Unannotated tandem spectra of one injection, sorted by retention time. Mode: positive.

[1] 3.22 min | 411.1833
Very strong (over 50%)	378.158
Medium (5 to 20%)	156.077,187.106,189.085,212.108,224.999,244.143,273.132,288.156,333.161,345.843,357.076,368.700,370.809,372.147,378.818,390.022,398.217

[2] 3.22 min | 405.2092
Very strong (over 50%)	129.103
Medium (5 to 20%)	119.049,120.077,130.109,140.007,240.137,240.912,246.177,258.833,294.190,310.027,321.782,378.705
Weak (up to 5%)	115.963,135.929,142.974,157.065,220.139

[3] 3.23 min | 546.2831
Very strong (over 50%)	199.108,300.154
Strong (20 to 50%)	171.113,181.094,187.141,215.136,282.146,294.179,445.232
Medium (5 to 20%)	197.123,198.132,216.147,247.132,256.131,283.144,299.170,330.176,341.938

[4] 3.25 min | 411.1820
Very strong (over 50%)	378.161
Strong (20 to 50%)	156.075
Medium (5 to 20%)	110.072,169.136,184.106,217.082,269.167,312.185,345.840,350.345,371.236,377.698,378.822,379.111,379.160,379.208,390.219,409.240

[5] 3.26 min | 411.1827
Very strong (over 50%)	378.162
Medium (5 to 20%)	110.070,156.075,197.126,212.110,278.165,281.105,345.839,372.157,372.824,373.158,378.832,411.179
Weak (up to 5%)	113.117,115.089,184.112,339.819,346.163

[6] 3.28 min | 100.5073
Very strong (over 50%)	95.956,96.008,97.933

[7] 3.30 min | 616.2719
Very strong (over 50%)	566.740,567.287,616.279
Strong (20 to 50%)	567.783
Medium (5 to 20%)	156.075,197.127,517.751,518.252,568.278,607.774
Weak (up to 5%)	169.133,469.226,517.831,518.756,547.755,554.304,568.777,607.271

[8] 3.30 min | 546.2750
Very strong (over 50%)	171.112,187.145,199.109,300.157
Strong (20 to 50%)	181.101,215.137,247.131,282.147,445.223
Medium (5 to 20%)	153.102,169.131,200.107,238.117,256.124,294.177,312.188,348.207,367.246

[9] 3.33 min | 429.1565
Very strong (over 50%)	156.073,363.805,396.139,396.831,397.164,429.153
Strong (20 to 50%)	148.058,185.119,203.125,239.086,244.133,329.130,364.153,390.827,391.152,396.174,396.873,423.232

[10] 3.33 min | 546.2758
Very strong (over 50%)	171.113,199.106
Strong (20 to 50%)	181.096,187.146,215.140,256.134,282.148,300.153,445.228
Medium (5 to 20%)	194.089,197.128,200.111,238.117,247.124,294.182,395.240,413.238,546.282

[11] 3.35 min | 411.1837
Very strong (over 50%)	378.161
Medium (5 to 20%)	156.077,212.104,345.839,346.169,378.830,379.162,411.179
Weak (up to 5%)	110.071,169.133,184.108,197.125,278.155,352.164,372.160,372.820,377.698,384.165

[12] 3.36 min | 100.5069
Very strong (over 50%)	95.957,97.934,97.952

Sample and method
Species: Penicillium solitum
Mass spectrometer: compact
Preparation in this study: Cultures grown on Cheese Curd Agar, extracted with acetonitrile, analysed by LC-MS/MS on a Bruker compact instrument.
Run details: medium: Cheese Curd Agar; extract: acetonitrile; genotype: wild type; method: LC-MS/MS, Bruker compact
Dataset: 20200304 WT laeA P.solitum extracts
